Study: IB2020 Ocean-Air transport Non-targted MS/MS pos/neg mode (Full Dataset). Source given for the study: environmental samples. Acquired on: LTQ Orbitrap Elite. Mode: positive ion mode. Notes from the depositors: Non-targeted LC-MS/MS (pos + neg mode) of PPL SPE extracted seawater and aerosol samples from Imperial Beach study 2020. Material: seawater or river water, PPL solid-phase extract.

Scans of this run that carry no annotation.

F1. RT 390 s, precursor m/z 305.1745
(151.0746 | 28)  (173.0954 | 100)  (203.1059 | 31)  (227.1059 | 33)  (227.1418 | 34)  (231.1003 | 33)  (231.1364 | 29)  (245.1153 | 65)  (245.1521 | 87)  (259.1308 | 38)  (259.1683 | 41)  (273.1111 | 29)  (287.1253 | 42)  (287.1626 | 82)

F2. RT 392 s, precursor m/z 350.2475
(160.1119 | 1)  (270.9833 | 1)  (272.1305 | 1)  (276.1282 | 1)  (290.1414 | 1)  (290.1761 | 1)  (306.2424 | 1)  (314.1440 | 1)  (318.1330 | 5)  (318.1687 | 1)  (332.1536 | 1)  (332.1875 | 2)  (332.2239 | 1)  (350.2464 | 100)

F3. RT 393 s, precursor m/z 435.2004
(151.0739 | 5)  (200.0710 | 10)  (311.1611 | 6)  (339.1605 | 6)  (357.1683 | 9)  (371.1836 | 7)  (373.1967 | 5)  (375.1412 | 5)  (375.1772 | 6)  (391.2139 | 6)  (403.1293 | 6)  (403.1755 | 9)  (417.1898 | 12)  (435.2046 | 100)

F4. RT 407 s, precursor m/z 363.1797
(243.1373 | 7)  (257.1164 | 6)  (257.1526 | 7)  (271.1678 | 6)  (285.1467 | 13)  (299.1623 | 9)  (303.1216 | 6)  (303.1580 | 11)  (317.1727 | 12)  (327.1559 | 8)  (331.1139 | 6)  (331.1511 | 9)  (345.1673 | 17)  (363.1751 | 100)

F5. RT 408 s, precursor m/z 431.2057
(147.0807 | 4)  (163.1119 | 4)  (325.1445 | 5)  (353.1748 | 6)  (367.1885 | 6)  (371.1846 | 6)  (385.1987 | 6)  (387.1732 | 5)  (399.1410 | 4)  (399.1794 | 8)  (413.1536 | 5)  (413.1958 | 11)  (413.2321 | 4)  (431.2085 | 100)

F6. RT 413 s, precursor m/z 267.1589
(97.0642 | 11)  (129.0905 | 7)  (139.0747 | 5)  (151.1114 | 4)  (189.1271 | 5)  (193.1217 | 21)  (207.1015 | 7)  (207.1372 | 75)  (217.1216 | 23)  (235.1013 | 4)  (235.1321 | 100)  (239.1057 | 4)  (239.1420 | 4)  (249.1452 | 6)

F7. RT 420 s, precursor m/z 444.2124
(56.0778 | 45)  (234.1090 | 47)  (237.8065 | 41)  (265.2923 | 39)  (278.2938 | 43)  (348.1629 | 48)  (378.3208 | 43)  (382.2076 | 47)  (384.1842 | 100)  (400.2156 | 100)  (412.1750 | 77)  (420.7476 | 40)  (426.1936 | 89)  (431.9999 | 84)

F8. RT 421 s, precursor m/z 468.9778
(169.0127 | 6)  (170.0163 | 1)  (174.0670 | 14)  (175.0746 | 5)  (176.0784 | 1)  (186.0154 | 2)  (300.9713 | 1)  (324.0617 | 1)  (326.9505 | 1)  (327.0480 | 1)  (342.0722 | 1)  (468.9763 | 100)

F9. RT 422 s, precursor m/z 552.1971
(148.1115 | 12)  (211.1475 | 14)  (223.1473 | 11)  (224.1552 | 11)  (225.1631 | 28)  (237.1633 | 9)  (240.1742 | 23)  (241.1818 | 6)  (254.1896 | 10)  (377.2462 | 5)  (378.2539 | 10)  (406.2727 | 54)  (424.2832 | 100)  (552.1932 | 64)

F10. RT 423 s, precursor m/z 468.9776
(169.0128 | 6)  (174.0672 | 12)  (175.0748 | 5)  (186.0155 | 2)  (300.9711 | 1)  (324.0622 | 1)  (326.9506 | 1)  (342.0724 | 1)  (468.9767 | 100)

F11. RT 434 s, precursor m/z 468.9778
(169.0128 | 5)  (174.0672 | 12)  (175.0750 | 5)  (186.0157 | 2)  (300.9715 | 1)  (324.0614 | 1)  (326.9506 | 1)  (342.0725 | 1)  (468.9768 | 100)

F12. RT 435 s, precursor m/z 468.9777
(169.0124 | 5)  (174.0668 | 11)  (175.0745 | 5)  (186.0151 | 2)  (300.9708 | 1)  (324.0611 | 1)  (326.9497 | 1)  (342.0719 | 1)  (468.9757 | 100)

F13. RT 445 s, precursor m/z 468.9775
(142.0858 | 1)  (169.0127 | 4)  (174.0671 | 11)  (175.0749 | 5)  (186.0153 | 2)  (234.1126 | 1)  (300.9711 | 1)  (324.0623 | 1)  (326.9514 | 1)  (327.0485 | 1)  (328.2556 | 2)  (342.0724 | 1)  (468.9767 | 100)

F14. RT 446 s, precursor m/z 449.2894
(121.1011 | 44)  (133.1013 | 38)  (149.0961 | 41)  (167.0702 | 39)  (173.0964 | 37)  (201.1272 | 37)  (215.1074 | 44)  (259.1339 | 45)  (371.1833 | 41)  (387.2130 | 39)  (405.1857 | 46)  (417.1494 | 39)  (417.1913 | 100)  (431.2049 | 72)

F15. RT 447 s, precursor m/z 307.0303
(85.0644 | 20)  (222.9722 | 100)  (248.9878 | 9)  (307.0285 | 21)

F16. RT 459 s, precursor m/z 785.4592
(184.0735 | 2)  (530.3596 | 2)  (671.3963 | 2)  (672.4026 | 3)  (689.4177 | 4)  (690.4188 | 8)  (707.4232 | 12)  (708.4276 | 18)  (725.4345 | 33)  (726.4378 | 51)  (727.4361 | 3)  (767.4415 | 6)  (768.4497 | 11)  (785.4558 | 100)

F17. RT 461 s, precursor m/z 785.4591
(184.0724 | 3)  (274.9939 | 3)  (508.5112 | 3)  (511.3379 | 5)  (529.3487 | 6)  (619.3220 | 4)  (671.3937 | 7)  (689.4117 | 13)  (707.4227 | 38)  (725.4348 | 88)  (725.5455 | 4)  (726.4266 | 4)  (767.4421 | 11)  (785.4564 | 100)

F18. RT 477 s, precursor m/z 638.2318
(86.0960 | 5)  (104.1065 | 37)  (184.0728 | 100)  (236.1486 | 10)  (258.1099 | 2)  (492.3283 | 10)  (510.3413 | 19)

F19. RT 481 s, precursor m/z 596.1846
(62.0596 | 8)  (95.0856 | 3)  (113.0961 | 3)  (155.0098 | 11)  (173.0202 | 4)  (216.0627 | 4)  (217.1947 | 12)  (235.2048 | 23)  (271.2255 | 9)  (278.2467 | 8)  (296.2580 | 4)  (309.2414 | 100)  (327.2518 | 27)  (455.1642 | 7)

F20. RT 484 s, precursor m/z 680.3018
(104.1063 | 29)  (156.1013 | 24)  (208.1687 | 11)  (282.2053 | 79)  (310.2001 | 27)  (322.2365 | 30)  (438.1120 | 66)  (442.3300 | 10)  (460.3411 | 19)  (478.3519 | 18)  (516.3661 | 64)  (534.3771 | 100)  (552.3926 | 68)  (680.2963 | 32)

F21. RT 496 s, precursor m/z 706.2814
(86.0960 | 4)  (104.1065 | 100)  (132.1014 | 35)  (178.1069 | 9)  (560.3547 | 5)  (578.3669 | 44)  (579.3681 | 5)  (706.2713 | 2)

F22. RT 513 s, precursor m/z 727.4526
(184.0719 | 4)  (387.2611 | 4)  (405.2732 | 6)  (512.3271 | 2)  (513.3303 | 4)  (530.3412 | 2)  (531.3455 | 7)  (659.3903 | 5)  (677.4132 | 19)  (695.4234 | 100)

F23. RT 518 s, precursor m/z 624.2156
(62.0596 | 8)  (95.0849 | 4)  (97.1005 | 5)  (155.0095 | 14)  (184.0723 | 11)  (216.0620 | 5)  (245.2254 | 12)  (263.2355 | 29)  (299.2565 | 10)  (306.2775 | 11)  (319.2608 | 7)  (324.2880 | 5)  (337.2719 | 100)  (355.2823 | 24)

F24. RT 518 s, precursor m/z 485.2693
(139.0149 | 20)  (177.0304 | 2)  (201.0340 | 4)  (213.0514 | 8)  (285.2414 | 100)  (405.2391 | 5)

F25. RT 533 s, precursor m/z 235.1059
(111.0531 | 23)  (151.0385 | 56)  (152.0418 | 3)  (235.1055 | 100)

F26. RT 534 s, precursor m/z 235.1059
(111.0531 | 18)  (151.0384 | 46)  (152.0417 | 1)  (235.1053 | 100)

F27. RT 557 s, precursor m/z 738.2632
(132.1011 | 2)  (190.1071 | 4)  (320.1695 | 4)  (360.2005 | 2)  (400.2320 | 6)  (440.2611 | 3)  (574.3717 | 100)  (575.3748 | 30)  (576.3878 | 24)  (577.3893 | 8)  (610.3499 | 4)

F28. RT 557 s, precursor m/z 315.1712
(114.9609 | 4)  (115.9672 | 2)  (153.1020 | 4)  (154.1081 | 43)  (155.1117 | 3)  (170.0853 | 79)  (171.0888 | 6)  (181.0862 | 2)  (186.1645 | 4)  (315.1704 | 100)

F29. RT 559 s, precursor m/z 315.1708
(114.9608 | 3)  (153.1017 | 3)  (154.1080 | 33)  (170.0851 | 63)  (181.0860 | 2)  (186.1642 | 3)  (251.0573 | 2)  (283.1132 | 3)  (315.1697 | 100)

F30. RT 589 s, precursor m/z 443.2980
(97.1008 | 3)  (121.1005 | 9)  (125.0956 | 4)  (149.0960 | 2)  (163.1113 | 3)  (181.1217 | 74)  (231.1393 | 2)  (285.1477 | 6)  (313.1435 | 3)  (331.1530 | 5)  (341.2098 | 11)  (387.2170 | 5)  (397.2719 | 3)  (443.2932 | 100)
